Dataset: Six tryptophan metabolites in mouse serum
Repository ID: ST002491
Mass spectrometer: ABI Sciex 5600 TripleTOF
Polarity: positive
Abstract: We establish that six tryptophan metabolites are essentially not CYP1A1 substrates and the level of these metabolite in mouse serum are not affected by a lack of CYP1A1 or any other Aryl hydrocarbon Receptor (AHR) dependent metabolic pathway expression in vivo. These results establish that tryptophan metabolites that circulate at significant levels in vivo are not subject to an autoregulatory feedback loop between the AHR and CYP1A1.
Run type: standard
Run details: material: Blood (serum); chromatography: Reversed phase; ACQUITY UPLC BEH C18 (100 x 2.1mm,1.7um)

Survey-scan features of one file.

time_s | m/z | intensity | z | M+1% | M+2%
1033 | 844.518 | 1.3e3 | - | - | -
1036 | 746.573 | 1.9e3 | - | - | -
1036 | 826.551 | 1.8e3 | - | - | -
1036 | 843.465 | 1.5e3 | - | - | -
1039 | 734.566 | 2.6e4 | 1 | 52 | -
1039 | 783.064 | 1.6e3 | - | - | -
1039 | 782.062 | 1.5e3 | - | - | -
1041 | 768.548 | 3.7e3 | - | - | -
1041 | 756.548 | 2.8e3 | - | - | -
1041 | 771.597 | 2.1e3 | - | - | -
1041 | 814.609 | 2.1e3 | - | - | -
1041 | 421.259 | 1.3e3 | - | - | -
1044 | 814.559 | 3.7e3 | - | - | -
1044 | 745.589 | 3.2e3 | - | - | -
1044 | 770.558 | 2.2e3 | - | - | -
1044 | 411.769 | 1.7e3 | - | - | -
1046 | 791.568 | 2.6e3 | - | - | -
1046 | 843.457 | 1.9e3 | - | - | -
1046 | 816.571 | 1.8e3 | - | - | -
1046 | 785.656 | 1.7e3 | - | - | -
1046 | 787.533 | 1.5e3 | - | - | -
1046 | 718.539 | 1.5e3 | - | - | -
1049 | 772.582 | 2.9e4 | 1 | 51 | 18
1049 | 758.167 | 2.6e3 | - | - | -
1049 | 802.590 | 2.3e3 | 1 | 61 | -
1049 | 783.633 | 1.8e3 | - | - | -
1049 | 507.363 | 1.6e3 | - | - | -
1052 | 821.599 | 2.3e3 | - | - | -
1052 | 784.075 | 2.0e3 | 1 | 52 | -
1052 | 850.559 | 1.9e3 | - | - | -
1054 | 721.596 | 1.6e3 | - | - | -
1057 | 775.590 | 2.2e3 | - | - | -
1057 | 764.594 | 2.2e3 | - | - | -
1057 | 827.589 | 1.8e3 | - | - | -
1059 | 811.601 | 1.8e5 | - | - | -
1059 | 801.545 | 2.9e3 | - | - | -
1062 | 770.594 | 6.1e3 | - | - | -
1062 | 820.582 | 4.7e3 | 1 | 53 | -
1062 | 736.572 | 4.5e3 | - | - | -
1062 | 834.528 | 1.7e3 | - | - | -
1065 | 874.578 | 2.2e3 | - | - | -
1065 | 824.539 | 1.6e3 | - | - | -
1067 | 778.542 | 1.6e3 | - | - | -
1067 | 789.527 | 1.5e3 | - | - | -
1067 | 896.051 | 1.5e3 | - | - | -
1070 | 810.598 | 2.5e5 | - | - | -
1070 | 796.582 | 1.4e4 | - | - | -
1070 | 793.589 | 5.9e3 | - | - | -
1070 | 782.086 | 2.7e3 | - | - | -
1070 | 720.581 | 2.5e3 | - | - | -
1070 | 816.580 | 2.3e3 | 1 | 74 | -
1070 | 759.182 | 1.9e3 | - | - | -
1072 | 801.046 | 2.9e3 | - | - | -
1072 | 802.044 | 2.5e3 | - | - | -
1072 | 339.181 | 2.1e3 | - | - | -
1072 | 821.621 | 2.1e3 | 1 | 47 | -
1072 | 799.541 | 1.9e3 | - | - | -
1072 | 868.699 | 1.9e3 | - | - | -
1072 | 838.557 | 1.7e3 | - | - | -
1072 | 400.268 | 1.4e3 | - | - | -
1075 | 785.585 | 1.3e5 | - | - | -
1075 | 850.596 | 3.0e3 | - | - | -
1075 | 421.760 | 2.3e3 | - | - | -
1075 | 733.612 | 2.3e3 | - | - | -
1075 | 800.566 | 2.3e3 | - | - | -
1077 | 826.570 | 3.1e3 | - | - | -
1077 | 758.631 | 2.9e3 | - | - | -
1077 | 504.341 | 2.4e3 | - | - | -
1077 | 838.614 | 2.2e3 | - | - | -
1077 | 783.627 | 1.9e3 | - | - | -
1077 | 424.774 | 1.5e3 | - | - | -
1080 | 760.581 | 6.9e5 | - | - | -
1080 | 798.594 | 5.2e3 | - | - | -
1080 | 795.732 | 2.5e3 | - | - | -
1080 | 793.550 | 2.4e3 | - | - | -
1080 | 399.768 | 2.3e3 | - | - | -
1080 | 813.044 | 2.1e3 | - | - | -
1080 | 815.051 | 2.0e3 | - | - | -
1080 | 771.608 | 1.8e3 | - | - | -
1080 | 880.475 | 1.7e3 | - | - | -
1083 | 794.600 | 1.3e4 | - | - | -
1083 | 787.527 | 2.9e3 | - | - | -
1083 | 858.585 | 2.8e3 | - | - | -
1083 | 829.606 | 1.9e3 | - | - | -
1083 | 855.559 | 1.4e3 | - | - | -
1085 | 764.587 | 2.9e3 | - | - | -
1085 | 718.569 | 2.1e3 | - | - | -
1085 | 789.548 | 1.9e3 | - | - | -
1085 | 839.555 | 1.9e3 | - | - | -
1085 | 758.656 | 1.8e3 | - | - | -
1088 | 792.585 | 1.1e4 | - | - | -
1088 | 770.572 | 6.0e3 | - | - | -
1088 | 792.703 | 3.6e3 | - | - | -
1088 | 784.072 | 2.7e3 | - | - | -
1088 | 757.159 | 2.4e3 | - | - | -
1088 | 802.551 | 2.3e3 | - | - | -
1088 | 757.547 | 2.0e3 | - | - | -
1088 | 842.970 | 2.0e3 | - | - | -
1088 | 759.662 | 1.9e3 | - | - | -
1088 | 808.026 | 1.8e3 | - | - | -
1088 | 849.550 | 1.8e3 | - | - | -
1088 | 823.604 | 1.5e3 | - | - | -
1088 | 777.543 | 1.5e3 | - | - | -
1088 | 411.762 | 1.5e3 | - | - | -
1088 | 406.749 | 1.5e3 | - | - | -
1090 | 854.564 | 4.1e3 | - | - | -
1090 | 821.609 | 2.9e3 | - | - | -
1090 | 820.620 | 2.2e3 | - | - | -
1090 | 808.071 | 2.2e3 | - | - | -
1090 | 817.588 | 1.5e3 | - | - | -
1093 | 797.585 | 7.6e3 | - | - | -
1093 | 784.088 | 5.6e3 | - | - | -
1093 | 790.568 | 5.3e3 | - | - | -
1093 | 794.561 | 3.6e3 | - | - | -
1093 | 828.596 | 2.9e3 | - | - | -
1093 | 796.072 | 2.4e3 | - | - | -
1093 | 799.533 | 2.2e3 | 2 | 130 | -
1093 | 825.043 | 1.7e3 | - | - | -
1093 | 896.560 | 1.4e3 | - | - | -
1096 | 760.665 | 4.3e3 | - | - | -
1096 | 792.054 | 2.6e3 | - | - | -
1096 | 792.545 | 2.2e3 | - | - | -
1096 | 785.074 | 2.1e3 | - | - | -
1096 | 871.870 | 2.0e3 | - | - | -
1096 | 397.183 | 1.8e3 | - | - | -
1096 | 742.534 | 1.6e3 | - | - | -
1096 | 409.749 | 1.5e3 | - | - | -
1096 | 816.825 | 1.5e3 | - | - | -
1096 | 737.569 | 1.4e3 | - | - | -
1098 | 758.158 | 3.4e3 | - | - | -
1098 | 784.119 | 1.8e3 | - | - | -
1098 | 805.582 | 1.6e3 | - | - | -
1098 | 827.548 | 1.5e3 | - | - | -
1098 | 501.376 | 1.4e3 | 1 | 49 | -
1098 | 802.056 | 1.4e3 | - | - | -
1101 | 794.731 | 5.4e3 | 1 | 60 | -
1101 | 822.597 | 3.5e3 | - | - | -
1101 | 843.980 | 2.8e3 | - | - | -
1101 | 814.047 | 2.8e3 | 2 | 94 | -
1101 | 771.069 | 2.7e3 | 2 | 68 | -
1101 | 741.519 | 2.6e3 | - | - | -
1101 | 816.584 | 2.4e3 | - | - | -
1101 | 814.605 | 2.3e3 | - | - | -
1103 | 407.748 | 5.2e3 | - | - | -
1103 | 790.607 | 4.9e3 | - | - | -
1103 | 732.554 | 3.0e3 | - | - | -
1103 | 788.530 | 2.3e3 | - | - | -
1103 | 797.077 | 2.2e3 | - | - | -
1103 | 807.063 | 2.2e3 | - | - | -
1103 | 896.044 | 2.0e3 | - | - | -
1103 | 770.062 | 1.9e3 | - | - | -
1103 | 409.252 | 1.6e3 | - | - | -
1103 | 819.861 | 1.5e3 | - | - | -
1106 | 842.399 | 4.8e3 | - | - | -
1106 | 744.584 | 3.0e3 | - | - | -
1106 | 850.578 | 2.3e3 | - | - | -
1106 | 892.868 | 1.7e3 | - | - | -
1106 | 920.206 | 1.4e3 | - | - | -
1109 | 794.559 | 4.9e3 | - | - | -
1109 | 819.591 | 4.5e3 | - | - | -
1109 | 421.764 | 3.0e3 | 2 | 69 | -
1109 | 820.577 | 2.8e3 | - | - | -
1109 | 867.645 | 2.6e3 | - | - | -
1109 | 778.044 | 2.6e3 | - | - | -
1109 | 412.776 | 2.3e3 | - | - | -
1109 | 720.591 | 1.8e3 | - | - | -
1109 | 788.661 | 1.6e3 | - | - | -
1109 | 826.603 | 1.4e3 | - | - | -
1109 | 804.538 | 1.3e3 | - | - | -
1111 | 795.605 | 8.1e3 | - | - | -
1111 | 816.566 | 3.5e3 | - | - | -
1111 | 870.814 | 3.1e3 | - | - | -
1111 | 421.263 | 2.8e3 | - | - | -
1111 | 745.577 | 2.7e3 | - | - | -
1114 | 801.045 | 4.2e3 | - | - | -
1114 | 337.166 | 3.8e3 | - | - | -
1114 | 757.612 | 2.5e3 | - | - | -
1114 | 815.547 | 1.8e3 | - | - | -
1116 | 832.581 | 5.3e4 | 1 | 54 | -
1116 | 812.604 | 3.6e4 | - | - | -
1116 | 506.358 | 4.9e3 | - | - | -
1116 | 479.331 | 3.9e3 | - | - | -
1116 | 831.573 | 3.6e3 | - | - | -
1116 | 830.553 | 2.1e3 | - | - | -
1116 | 413.276 | 2.0e3 | - | - | -
1116 | 504.344 | 1.5e3 | - | - | -
1119 | 790.583 | 5.7e3 | - | - | -
1119 | 787.034 | 4.2e3 | - | - | -
1119 | 757.144 | 3.7e3 | - | - | -
1119 | 804.565 | 3.5e3 | - | - | -
1119 | 785.641 | 3.5e3 | - | - | -
1119 | 894.994 | 3.2e3 | - | - | -
1119 | 870.825 | 2.7e3 | - | - | -
1119 | 420.759 | 2.2e3 | - | - | -
1119 | 764.595 | 2.2e3 | - | - | -
1119 | 806.067 | 2.1e3 | - | - | -
1119 | 828.610 | 1.9e3 | - | - | -
1119 | 758.171 | 1.8e3 | - | - | -
1119 | 848.528 | 1.8e3 | - | - | -
1122 | 805.553 | 3.5e3 | - | - | -
